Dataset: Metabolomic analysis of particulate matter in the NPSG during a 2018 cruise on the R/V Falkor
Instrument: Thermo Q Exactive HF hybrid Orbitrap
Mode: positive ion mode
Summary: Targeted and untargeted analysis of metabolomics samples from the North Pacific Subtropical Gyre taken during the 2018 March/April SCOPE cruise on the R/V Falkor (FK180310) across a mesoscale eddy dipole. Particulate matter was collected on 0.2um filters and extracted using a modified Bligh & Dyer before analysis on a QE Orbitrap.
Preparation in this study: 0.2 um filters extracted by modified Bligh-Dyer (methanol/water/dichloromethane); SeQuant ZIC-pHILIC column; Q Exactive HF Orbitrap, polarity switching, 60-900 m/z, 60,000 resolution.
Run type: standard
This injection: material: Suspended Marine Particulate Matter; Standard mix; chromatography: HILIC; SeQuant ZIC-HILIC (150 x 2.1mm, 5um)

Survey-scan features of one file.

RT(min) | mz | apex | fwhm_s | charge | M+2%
2.29 | 62.061 | 5.8e6 | 529 | - | -
2.29 | 124.041 | 1.3e6 | 68 | 1 | 5
2.29 | 152.071 | 1.3e6 | 16 | 1 | -
2.29 | 268.014 | 1.1e6 | 532 | - | -
2.29 | 171.113 | 9.7e5 | 527 | - | -
2.29 | 168.066 | 4.5e5 | 199 | - | -
2.29 | 171.065 | 2.8e5 | 21 | - | -
2.32 | 124.076 | 2.8e5 | 163 | - | -
2.34 | 298.097 | 2.7e5 | 21 | - | -
2.35 | 312.041 | 2.3e6 | 305 | - | -
2.49 | 260.113 | 1.7e6 | 25 | 1 | -
2.72 | 87.092 | 5.5e5 | 4 | - | -
2.72 | 98.072 | 3.7e5 | 4 | - | -
2.72 | 73.077 | 2.7e5 | 4 | - | -
2.75 | 123.055 | 2.8e5 | 26 | - | -
3.03 | 105.954 | 5.2e5 | 26 | - | -
3.04 | 144.982 | 2.7e7 | 28 | - | -
3.04 | 233.915 | 1.4e7 | 22 | 1 | 91
3.04 | 146.980 | 1.2e7 | 28 | 1 | -
3.04 | 324.846 | 2.8e6 | 17 | 1 | 43
3.04 | 237.911 | 2.8e6 | 21 | 1 | -
3.04 | 322.847 | 2.2e6 | 18 | 1 | -
3.04 | 355.934 | 2.0e6 | 45 | - | -
3.04 | 442.869 | 7.2e5 | 26 | - | -
3.04 | 413.778 | 5.8e5 | 17 | - | -
3.04 | 444.867 | 5.7e5 | 26 | - | -
3.04 | 415.777 | 4.0e5 | 16 | - | -
3.04 | 278.160 | 3.6e5 | 448 | - | -
3.04 | 411.780 | 3.4e5 | 16 | - | -
3.07 | 192.888 | 5.1e5 | 22 | - | -
3.09 | 145.986 | 1.1e6 | 28 | - | -
3.09 | 103.956 | 1.1e6 | 27 | - | -
3.12 | 194.886 | 4.3e5 | 20 | - | -
3.13 | 252.109 | 4.8e6 | 24 | 1 | -
3.13 | 353.936 | 4.5e6 | 45 | - | -
3.13 | 136.062 | 1.5e6 | 25 | 1 | -
3.16 | 121.966 | 7.8e5 | 22 | - | -
3.16 | 123.965 | 3.1e5 | 26 | - | -
3.30 | 83.061 | 1.5e6 | 698 | - | -
3.30 | 150.113 | 1.1e6 | 22 | - | -
3.30 | 124.042 | 7.7e5 | 18 | - | -
3.34 | 171.084 | 9.6e5 | 19 | 1 | -
3.34 | 153.074 | 6.8e5 | 19 | 1 | -
3.34 | 334.186 | 3.4e5 | 439 | - | -
3.41 | 296.046 | 2.7e6 | 4 | - | -
3.41 | 228.196 | 5.8e5 | 5 | - | -
3.41 | 269.035 | 3.5e5 | 5 | - | -
3.47 | 121.040 | 4.3e5 | 21 | - | -
3.50 | 139.050 | 3.2e5 | 26 | - | -
3.67 | 124.039 | 3.2e6 | 21 | - | -
3.70 | 296.046 | 3.6e6 | 4 | - | -
3.70 | 269.035 | 4.0e5 | 5 | - | -
3.70 | 226.180 | 3.2e5 | 5 | - | -
3.82 | 123.100 | 3.5e5 | 353 | - | -
3.82 | 214.065 | 3.4e5 | 26 | - | -
3.89 | 268.104 | 1.5e7 | 20 | 1 | 1
3.89 | 273.089 | 4.5e5 | 21 | 1 | -
4.14 | 136.062 | 4.1e6 | 23 | 1 | -
4.23 | 92.037 | 1.1e6 | 612 | - | -
4.44 | 196.083 | 1.6e6 | 20 | 1 | -
4.71 | 138.055 | 9.6e6 | 20 | 1 | -
4.74 | 154.053 | 1.8e6 | 15 | 1 | 4
4.74 | 126.066 | 2.8e5 | 247 | - | -
4.80 | 181.102 | 6.7e5 | 23 | 1 | -
4.88 | 174.022 | 2.2e6 | 15 | 1 | 5
5.14 | 166.086 | 1.0e6 | 24 | - | -
5.14 | 120.081 | 8.7e5 | 22 | - | -
5.34 | 232.118 | 3.3e5 | 26 | - | -
5.40 | 137.046 | 1.7e6 | 23 | - | -
5.41 | 228.098 | 3.8e5 | 20 | - | -
5.47 | 285.144 | 1.0e6 | 33 | 1 | -
5.54 | 90.092 | 4.6e7 | 19 | 1 | -
5.54 | 72.081 | 3.0e6 | 19 | 1 | -
5.55 | 429.156 | 2.7e5 | 12 | - | -
5.60 | 144.102 | 3.3e6 | 23 | 1 | -
5.73 | 132.102 | 4.4e6 | 31 | 1 | -
5.75 | 87.092 | 3.9e5 | 4 | - | -
5.80 | 76.076 | 2.0e6 | 21 | - | -
5.81 | 206.139 | 3.3e5 | 27 | - | -
5.92 | 157.097 | 4.7e5 | 24 | - | -
5.92 | 184.064 | 2.9e5 | 18 | - | -
5.93 | 127.073 | 3.5e5 | 19 | - | -
5.98 | 117.049 | 7.3e6 | 17 | 1 | 2
5.98 | 112.051 | 3.2e6 | 19 | 1 | -
6.01 | 162.112 | 6.7e5 | 27 | 1 | -
6.07 | 86.097 | 3.1e5 | 24 | - | -
6.10 | 182.067 | 4.9e5 | 23 | - | -
6.10 | 123.100 | 2.9e5 | 212 | - | -
6.11 | 106.087 | 2.8e5 | 28 | - | -
6.20 | 179.005 | 5.3e5 | 20 | - | -
6.22 | 127.075 | 2.8e5 | 49 | - | -
6.38 | 119.083 | 6.3e5 | 17 | - | -
6.38 | 209.084 | 4.7e5 | 21 | - | -
6.38 | 204.123 | 3.6e5 | 25 | - | -
6.40 | 123.097 | 4.1e5 | 16 | - | -
6.44 | 118.086 | 1.6e8 | 18 | 1 | -
6.46 | 124.100 | 1.6e7 | 17 | - | -
6.46 | 141.066 | 9.5e5 | 19 | - | -
6.49 | 152.057 | 7.2e5 | 20 | - | -
6.49 | 242.150 | 2.7e5 | 19 | - | -
